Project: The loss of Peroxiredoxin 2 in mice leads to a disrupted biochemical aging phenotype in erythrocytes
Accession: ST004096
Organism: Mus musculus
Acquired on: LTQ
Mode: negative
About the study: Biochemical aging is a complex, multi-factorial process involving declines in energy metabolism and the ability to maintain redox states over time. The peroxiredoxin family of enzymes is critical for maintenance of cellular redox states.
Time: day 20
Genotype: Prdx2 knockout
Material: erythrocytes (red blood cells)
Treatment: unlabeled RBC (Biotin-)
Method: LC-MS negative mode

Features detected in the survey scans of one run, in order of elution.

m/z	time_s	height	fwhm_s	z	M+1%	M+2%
564.2	276	1.1e3	5	-	-	-
301.9	276	9.8e2	4	-	-	-
476.5	276	1.9e3	5	-	-	-
673.3	276	1.9e3	4	-	-	-
272.3	276	1.6e3	4	-	-	-
374.5	276	1.5e3	2	-	-	-
326.5	276	1.4e3	6	-	-	-
242.1	276	1.1e3	6	-	-	-
462.6	276	9.8e2	7	-	-	-
311.2	276	5.1e3	2	-	-	-
316.6	276	4.5e3	24	-	-	-
239.1	276	4.3e3	3	-	-	-
512.2	276	2.3e3	3	1	53	-
160.3	276	2.3e3	3	-	-	-
452.3	276	1.7e3	3	-	-	-
307.2	276	1.3e3	3	-	-	-
325.1	276	1.2e3	3	-	-	-
513.6	276	1.2e3	4	-	-	-
303.5	276	1.2e3	2	-	-	-
274.3	276	1.2e3	5	-	-	-
568.5	276	1.0e3	3	-	-	-
212.2	277	5.7e3	5	-	-	-
673.0	277	4.1e3	2	-	-	-
242.5	277	3.8e3	4	-	-	-
257.2	277	2.7e3	8	-	-	-
524.3	277	1.7e3	10	-	-	-
590.2	277	1.4e3	4	-	-	-
416.6	277	1.4e3	3	-	-	-
441.3	277	1.3e3	4	-	-	-
345.8	277	1.3e3	5	-	-	-
434.1	277	1.1e3	2	-	-	-
366.6	277	1.1e3	4	-	-	-
262.1	277	2.9e3	2	-	-	-
264.3	277	2.0e3	10	-	-	-
499.0	277	1.1e3	6	-	-	-
586.0	277	1.1e3	6	-	-	-
454.8	277	1.1e3	7	-	-	-
260.2	277	1.1e3	3	-	-	-
271.2	278	3.1e3	5	-	-	-
632.1	278	3.0e3	4	1	39	-
342.9	278	2.3e3	3	-	-	-
188.2	278	1.9e3	7	-	-	-
417.1	278	1.9e3	5	-	-	-
315.7	278	1.7e3	4	-	-	-
444.6	278	1.4e3	5	-	-	-
216.3	278	1.2e3	6	-	-	-
489.9	278	1.1e3	5	-	-	-
438.7	278	1.1e3	8	-	-	-
476.0	278	1.0e3	8	-	-	-
477.3	278	1.0e3	5	-	-	-
858.9	278	1.9e3	3	1	51	-
327.2	278	1.9e3	4	-	-	-
224.1	278	1.7e3	4	-	-	-
456.8	278	1.4e3	3	-	-	-
394.4	278	1.2e3	6	-	-	-
350.1	278	1.2e3	10	-	-	-
387.6	278	1.1e3	6	-	-	-
352.0	278	9.7e2	10	-	-	-
328.4	279	2.1e3	7	-	-	-
500.5	279	1.5e3	7	-	-	-
251.8	279	1.3e3	19	-	-	-
218.2	279	1.2e3	12	-	-	-
525.4	279	1.2e3	2	-	-	-
321.4	279	1.2e3	4	-	-	-
466.1	279	1.1e3	8	-	-	-
678.4	279	1.0e3	5	-	-	-
246.2	279	1.7e3	3	-	-	-
518.1	279	1.4e3	5	-	-	-
504.9	279	1.3e3	3	-	-	-
404.7	279	1.2e3	5	-	-	-
267.4	280	3.9e3	3	-	-	-
329.2	280	3.8e3	4	-	-	-
586.7	280	3.3e3	2	1	51	-
452.1	280	2.1e3	8	-	-	-
398.8	280	2.1e3	3	-	-	-
478.2	280	2.0e3	5	-	-	-
252.3	280	1.7e3	7	-	-	-
522.3	280	1.7e3	4	-	-	-
338.5	280	1.4e3	6	-	-	-
481.5	280	1.3e3	5	-	-	-
562.4	280	1.2e3	6	-	-	-
530.0	280	1.2e3	4	-	-	-
479.4	280	1.2e3	6	-	-	-
412.9	280	1.2e3	8	-	-	-
480.5	280	1.1e3	3	-	-	-
856.7	280	1.1e3	3	-	-	-
566.9	280	1.0e3	5	-	-	-
627.7	280	9.7e2	3	-	-	-
376.8	280	8.3e3	2	1	36	-
350.9	280	1.5e3	10	-	-	-
352.9	280	1.3e3	6	-	-	-
577.0	280	1.2e3	6	-	-	-
640.9	280	1.1e3	2	-	-	-
609.4	280	1.0e3	5	-	-	-
562.2	280	9.7e2	4	-	-	-
266.4	281	6.3e3	3	-	-	-
265.3	281	3.0e3	4	-	-	-
202.3	281	1.4e3	3	-	-	-
472.8	281	1.1e3	4	-	-	-
544.0	281	1.0e3	8	-	-	-
555.6	281	1.7e3	3	-	-	-
326.8	281	1.7e3	4	-	-	-
272.4	281	1.6e3	3	-	-	-
415.4	281	1.6e3	2	-	-	-
348.5	281	1.5e3	5	-	-	-
520.8	281	1.3e3	4	-	-	-
492.5	281	1.2e3	7	-	-	-
357.7	281	1.2e3	3	-	-	-
442.9	281	1.1e3	10	-	-	-
432.5	281	1.1e3	2	-	-	-
560.4	281	1.0e3	5	-	-	-
415.0	281	2.2e3	5	-	-	-
671.2	281	1.6e3	2	-	-	-
359.0	281	1.5e3	10	-	-	-
455.7	281	1.3e3	3	-	-	-
483.8	281	1.3e3	3	-	-	-
594.7	281	1.1e3	7	1	57	-
409.0	281	1.1e3	5	-	-	-
452.8	281	1.1e3	9	-	-	-
339.3	281	1.1e3	7	-	-	-
720.5	281	1.1e3	4	1	43	-
236.2	281	1.0e3	7	-	-	-
497.3	281	9.7e2	2	-	-	-
288.9	282	5.3e3	2	1	25	-
273.3	282	5.3e3	2	1	25	-
309.2	282	1.8e3	4	-	-	-
304.4	282	1.7e3	2	-	-	-
363.3	282	1.5e3	10	-	-	-
379.2	282	1.4e3	5	-	-	-
302.6	282	1.3e3	4	-	-	-
351.4	282	1.2e3	4	-	-	-
598.0	282	1.1e3	4	-	-	-
485.6	282	1.0e3	3	-	-	-
367.8	282	9.8e2	4	-	-	-
392.8	282	1.9e3	7	-	-	-
420.4	282	1.4e3	5	-	-	-
545.6	282	1.4e3	5	-	-	-
345.4	282	1.4e3	8	-	-	-
552.6	282	1.3e3	3	1	45	-
656.2	282	1.2e3	3	1	67	-
326.0	282	1.2e3	6	-	-	-
565.1	282	1.1e3	6	-	-	-
384.5	282	9.8e2	5	-	-	-
418.4	283	4.9e3	8	-	-	-
272.9	283	3.5e3	7	-	-	-
315.3	283	2.3e3	5	-	-	-
435.8	283	1.8e3	4	-	-	-
324.7	283	1.6e3	2	-	-	-
630.0	283	1.3e3	5	-	-	-
581.9	283	1.1e3	3	-	-	-
524.1	283	9.3e3	2	1	25	10
436.7	283	5.9e3	3	-	-	-
192.2	283	3.6e3	2	-	-	-
268.6	283	2.7e3	4	-	-	-
542.3	283	2.5e3	7	-	-	-
504.3	283	2.4e3	2	-	-	-
602.3	283	1.7e3	4	-	-	-
354.2	283	9.8e2	3	-	-	-
417.6	284	1.8e3	5	-	-	-
449.5	284	1.8e3	4	-	-	-
564.6	284	1.5e3	5	-	-	-
476.8	284	1.1e3	6	-	-	-
450.5	284	1.0e3	7	-	-	-
433.0	284	1.8e3	3	-	-	-
372.6	284	1.7e3	12	-	-	-
501.6	284	1.6e3	10	-	-	-
666.1	284	1.6e3	2	-	-	-
461.0	284	1.5e3	3	-	-	-
433.9	284	1.2e3	5	-	-	-
358.2	284	1.1e3	4	-	-	-
626.5	284	1.0e3	2	-	-	-
216.2	284	1.0e3	4	-	-	-
578.3	284	1.0e3	5	-	-	-
288.3	285	1.8e3	2	-	-	-
416.8	285	1.7e3	2	-	-	-
419.4	285	1.6e3	2	-	-	-
519.5	285	9.8e2	5	-	-	-
590.7	285	9.8e2	4	-	-	-
396.0	285	2.6e3	4	-	-	-
561.5	285	1.1e3	3	-	-	-
670.8	285	1.1e3	3	-	-	-
460.1	285	1.1e3	5	-	-	-
593.1	285	2.1e3	6	1	42	-
555.9	285	1.3e3	3	-	-	-
543.2	285	1.3e3	9	-	-	-
455.4	285	1.1e3	3	-	-	-
468.7	285	1.0e3	10	-	-	-
496.6	286	1.4e3	5	-	-	-
454.4	286	1.3e3	3	-	-	-
355.3	286	1.2e3	3	-	-	-
426.4	286	1.1e3	3	-	-	-
608.3	286	1.1e3	5	-	-	-
480.0	286	1.9e3	5	-	-	-
350.4	286	1.8e3	12	-	-	-
412.5	286	1.4e3	3	-	-	-
562.7	286	1.3e3	6	-	-	-
367.5	286	1.3e3	4	-	-	-
431.4	286	1.2e3	3	-	-	-
266.5	287	4.5e3	3	-	-	-
204.3	287	1.5e3	3	-	-	-
421.6	287	1.4e3	3	-	-	-
462.5	287	1.3e3	5	-	-	-
583.7	287	1.3e3	3	-	-	-
373.7	287	1.2e3	4	-	-	-
354.8	287	1.1e3	3	-	-	-
456.1	287	1.1e3	3	-	-	-
592.0	287	3.0e3	7	-	-	-
252.1	287	2.2e3	3	-	-	-
378.9	287	1.6e3	5	-	-	-
326.5	287	1.6e3	5	-	-	-
402.0	287	1.2e3	2	-	-	-
282.4	288	1.9e3	4	-	-	-
524.7	288	1.6e3	4	-	-	-
520.1	288	1.6e3	4	-	-	-
310.2	288	1.6e3	4	-	-	-
388.7	288	1.3e3	2	-	-	-
423.5	288	1.0e3	5	-	-	-
688.4	288	9.7e2	6	-	-	-
524.3	288	4.2e3	4	1	26	19
460.8	288	1.7e3	5	-	-	-
438.0	288	1.5e3	4	-	-	-
341.0	288	1.1e3	8	-	-	-
364.2	289	3.0e3	13	-	-	-
208.2	289	2.1e3	5	-	-	-
394.8	289	1.9e3	4	-	-	-
370.6	289	1.8e3	15	-	-	-
498.6	289	1.7e3	2	-	-	-
478.8	289	1.5e3	4	-	-	-
436.1	289	1.4e3	4	-	-	-
459.7	289	1.3e3	2	-	-	-
415.8	289	1.1e3	6	-	-	-
667.1	289	1.1e3	3	-	-	-
352.7	289	1.1e3	2	-	-	-
366.0	289	9.7e2	3	-	-	-
484.7	289	2.3e3	4	-	-	-
365.1	289	1.6e3	3	-	-	-
521.8	289	1.4e3	2	-	-	-
670.3	289	1.0e3	4	-	-	-
558.3	289	1.0e3	9	-	-	-
382.0	290	4.1e3	2	-	-	-
192.1	290	2.7e3	3	-	-	-
454.5	290	1.2e3	7	-	-	-
443.7	290	1.2e3	3	-	-	-
380.0	290	6.0e3	2	-	-	-
441.5	290	3.8e3	3	-	-	-
392.5	290	2.4e3	3	-	-	-
381.4	290	2.3e3	5	-	-	-
442.9	290	2.2e3	3	-	-	-
585.0	290	1.3e3	3	-	-	-
413.6	290	1.2e3	4	-	-	-
390.8	290	1.0e3	5	-	-	-
575.4	290	9.7e2	6	-	-	-
456.4	290	1.9e3	4	-	-	-
522.9	290	1.1e3	8	-	-	-
567.5	290	1.0e3	3	-	-	-
376.6	291	1.8e3	8	-	-	-
859.0	291	1.7e3	4	-	-	-
717.2	291	1.3e3	3	-	-	-
403.0	291	1.2e3	5	-	-	-
334.6	291	6.6e3	29	-	-	-
387.4	291	1.5e3	6	-	-	-
556.0	291	1.1e3	5	-	-	-
645.7	291	1.0e3	4	-	-	-
266.4	292	4.7e3	2	-	-	-
384.8	292	1.4e3	2	-	-	-
449.8	292	1.1e3	8	-	-	-
438.9	292	1.1e3	3	-	-	-
344.5	292	1.1e4	2	-	-	-
342.6	292	5.9e3	3	-	-	-
238.2	292	4.1e3	2	-	-	-
170.2	292	3.3e3	2	-	-	-
401.0	292	2.8e3	10	-	-	-
309.2	292	1.8e3	4	-	-	-
405.7	292	1.3e3	9	-	-	-
482.4	292	1.1e3	15	-	-	-
450.9	292	1.0e3	5	-	-	-
366.4	292	1.0e3	4	-	-	-
343.5	293	6.0e3	2	-	-	-
341.5	293	3.3e3	2	-	-	-
340.5	293	3.0e3	3	-	-	-
572.4	293	1.8e3	5	-	-	-
336.6	293	1.8e3	2	-	-	-
338.5	293	1.6e3	5	-	-	-
407.7	293	1.5e3	12	-	-	-
416.4	293	1.3e3	15	-	-	-
485.5	293	1.3e3	4	-	-	-
686.8	293	1.3e3	6	-	-	-
522.5	293	1.2e3	2	-	-	-
337.5	293	1.2e3	3	-	-	-
573.2	293	1.2e3	3	-	-	-
682.3	293	1.1e3	3	-	-	-
274.1	293	1.1e3	2	-	-	-
371.3	293	1.0e3	5	-	-	-
798.6	293	1.0e3	2	-	-	-
328.5	293	2.4e3	3	-	-	-
261.1	293	2.3e3	10	-	-	-
502.3	293	2.2e3	6	-	-	-
428.5	293	1.7e3	3	-	-	-
512.9	293	1.4e3	4	-	-	-
538.2	293	1.2e3	4	-	-	-
323.3	293	1.2e3	4	-	-	-
539.9	293	1.2e3	2	-	-	-
378.5	293	1.2e3	3	-	-	-
218.2	293	1.2e3	6	-	-	-
407.3	293	1.1e3	6	-	-	-
324.2	293	1.1e3	3	-	-	-
570.4	294	1.6e3	2	-	-	-
588.4	294	1.3e3	3	-	-	-
455.7	294	1.1e3	7	-	-	-
516.2	294	2.9e3	3	1	41	-
264.4	294	1.9e3	10	-	-	-
206.2	294	1.8e3	20	-	-	-
560.0	294	1.7e3	2	1	57	-
435.8	294	1.6e3	3	-	-	-
452.3	294	1.3e3	5	-	-	-
442.7	294	1.2e3	4	-	-	-
444.9	294	1.2e3	10	-	-	-
585.6	294	1.1e3	7	-	-	-
605.6	294	1.0e3	2	-	-	-
542.3	295	2.3e3	4	-	-	-
365.4	295	2.0e3	3	-	-	-
362.1	295	1.9e3	5	-	-	-
174.2	295	1.9e3	3	-	-	-
363.2	295	1.7e3	4	-	-	-
476.9	295	1.5e3	4	-	-	-
296.2	295	1.2e3	11	-	-	-
408.8	295	1.1e3	8	-	-	-
447.3	295	2.3e3	3	-	-	-
445.7	295	1.3e3	5	-	-	-
440.5	295	7.5e3	15	-	-	-
685.2	295	4.9e3	2	-	-	-
686.3	295	3.5e3	2	-	-	-
262.3	295	2.7e3	2	-	-	-
417.0	295	2.6e3	3	-	-	-
377.1	295	2.5e3	2	-	-	-
223.1	295	2.5e3	3	-	-	-
398.6	295	2.4e3	10	-	-	-
479.6	295	2.3e3	3	-	-	-
395.7	295	2.2e3	9	-	-	-
679.1	295	2.0e3	3	-	-	-
463.4	295	1.9e3	3	-	-	-
861.3	295	1.9e3	3	-	-	-
396.4	295	1.9e3	22	-	-	-
628.3	295	1.8e3	2	-	-	-
454.1	295	1.7e3	3	-	-	-
832.0	295	1.6e3	4	-	-	-
508.2	295	1.6e3	4	-	-	-
399.4	295	1.6e3	8	-	-	-
726.6	295	1.5e3	3	-	-	-
430.7	295	1.5e3	6	-	-	-
434.6	295	1.4e3	4	-	-	-
607.8	295	1.4e3	2	-	-	-
529.0	295	1.2e3	4	-	-	-
482.1	295	1.2e3	3	-	-	-
429.0	295	1.1e3	5	-	-	-
473.1	295	1.1e3	3	-	-	-
723.7	295	1.1e3	6	-	-	-
312.5	296	5.9e3	4	-	-	-
373.5	296	4.9e3	4	-	-	-
580.4	296	4.9e3	3	-	-	-
426.5	296	4.5e3	3	-	-	-
265.1	296	4.4e3	3	-	-	-
425.7	296	3.1e3	2	-	-	-
546.0	296	2.9e3	3	1	28	-
404.2	296	2.9e3	5	-	-	-
541.4	296	2.9e3	3	-	-	-
275.1	296	2.6e3	2	-	-	-
352.8	296	2.5e3	5	-	-	-
354.5	296	2.4e3	2	-	-	-
348.4	296	2.3e3	3	-	-	-
583.0	296	2.2e3	2	-	-	-
847.4	296	1.9e3	5	-	-	-
749.5	296	1.7e3	2	-	-	-
704.4	296	1.6e3	5	-	-	-
747.3	296	1.6e3	2	-	-	-
453.5	296	1.4e3	6	-	-	-
321.9	296	1.0e3	2	-	-	-
858.5	296	1.0e3	2	-	-	-
251.9	296	1.3e4	3	-	-	-
235.2	296	9.7e3	2	-	-	-
282.4	296	5.3e3	2	-	-	-
210.1	296	4.9e3	2	-	-	-
356.6	296	4.8e3	16	-	-	-
613.1	296	3.7e3	2	-	-	-
408.3	296	3.6e3	2	-	-	-
234.2	296	2.8e3	2	-	-	-
274.4	296	2.6e3	2	-	-	-
420.9	296	2.2e3	2	-	-	-
476.4	296	2.1e3	6	-	-	-
501.6	296	1.7e3	3	-	-	-
478.3	296	1.7e3	7	-	-	-
518.3	296	1.7e3	3	-	-	-
384.8	296	1.7e3	2	-	-	-
548.4	296	1.6e3	3	-	-	-
477.3	296	1.6e3	2	-	-	-
386.5	296	1.6e3	2	-	-	-
624.7	296	1.6e3	3	-	-	-
803.5	296	1.4e3	4	-	-	-
799.0	296	1.4e3	3	-	-	-
288.0	296	1.4e3	5	-	-	-
